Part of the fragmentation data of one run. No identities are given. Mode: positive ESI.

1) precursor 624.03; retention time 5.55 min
>50%: 622.03 | 10-50%: 540.00 | <10%: 393.97,455.99,477.99,558.02

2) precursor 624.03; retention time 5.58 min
>50%: 622.03 | 10-50%: 540.00 | <10%: 393.97,475.99,477.99,558.01

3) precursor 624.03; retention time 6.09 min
>50%: 622.03 | 10-50%: 540.01 | <10%: 393.97,475.99,477.99,558.02

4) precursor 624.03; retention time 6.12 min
>50%: 622.03 | 10-50%: 540.01 | <10%: 477.99,558.02

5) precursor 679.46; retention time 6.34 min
>50%: 679.46 | 10-50%: 115.08,124.08,149.54,168.61,173.15,177.12,184.07,189.01,196.06,228.17,249.22,356.15,447.11,469.19,524.16,559.80,561.21,584.71,677.47,677.51,679.10 | <10%: 173.56,179.00,199.20,337.25,461.36,557.18

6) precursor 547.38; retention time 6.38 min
>50%: 547.38 | 10-50%: 547.44 | <10%: 69.03,99.44,102.57,161.05,165.06,166.40,171.55,176.14,176.84,218.14,232.13,295.09,302.35,307.10,316.98,351.24,351.76,354.68,355.02,361.94,408.15,460.73,494.01,526.87,545.40,547.05

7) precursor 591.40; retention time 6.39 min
>50%: 591.41 | 10-50%: 165.98,589.42,589.48,591.49 | <10%: 121.11,124.08,151.08,151.10,178.45,194.01,199.20,203.57,215.23,219.03,249.04,263.45,285.20,288.33,325.19,350.83,372.90,375.32,392.19,400.25,583.07,591.33,591.54

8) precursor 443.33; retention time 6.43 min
>50%: 443.33 | 10-50%: 101.01,261.12,340.36 | <10%: 66.72,111.09,115.95,131.08,138.03,155.04,162.99,178.02,181.85,207.89,212.00,224.87,246.08,280.78,285.15,289.71,315.83,319.66,329.31,332.79,334.74,339.34,346.78,425.24

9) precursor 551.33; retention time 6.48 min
>50%: 551.33 | 10-50%: 126.97,140.03,144.07,145.03,173.56,175.43,182.56,231.62,251.03,256.04,258.77,265.09,268.25,285.16,319.14,331.71,337.09,455.17,475.27,485.34,499.24,508.64,540.99,545.36,548.34,549.35,551.61

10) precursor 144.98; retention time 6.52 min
>50%: 103.95,105.95,121.96,123.96,131.96,133.96 | 10-50%: 48.42 | <10%: 49.40,50.94,53.26,63.00,65.16,69.84,77.79,81.15,82.35,89.89,97.49,102.89,103.90,104.96,105.87,111.38,122.97,124.51,126.41,132.96,144.98

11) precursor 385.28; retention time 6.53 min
>50%: 385.28 | 10-50%: 143.99,175.99,204.16 | <10%: 95.08,109.03,109.10,113.96,114.94,115.96,116.96,131.04,139.00,145.95,158.95,200.96,215.88,218.89,240.04,243.94,247.05,318.86,326.30,344.94,347.27,352.17,368.17,383.27

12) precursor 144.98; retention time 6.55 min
>50%: 103.95,121.96,123.96,131.96 | 10-50%: 105.95,133.96 | <10%: 58.71,61.61,76.80,80.71,83.54,99.82,100.70,103.52,104.96,105.07,105.77,106.95,116.97,122.96,124.54,124.89,126.60,129.44,132.96,133.99,134.07,144.98

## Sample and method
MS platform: maXis
Study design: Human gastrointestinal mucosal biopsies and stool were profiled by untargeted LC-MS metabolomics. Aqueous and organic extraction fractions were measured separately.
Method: aqueous extract, maXis
Run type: blank
Project: Human dataset
MassIVE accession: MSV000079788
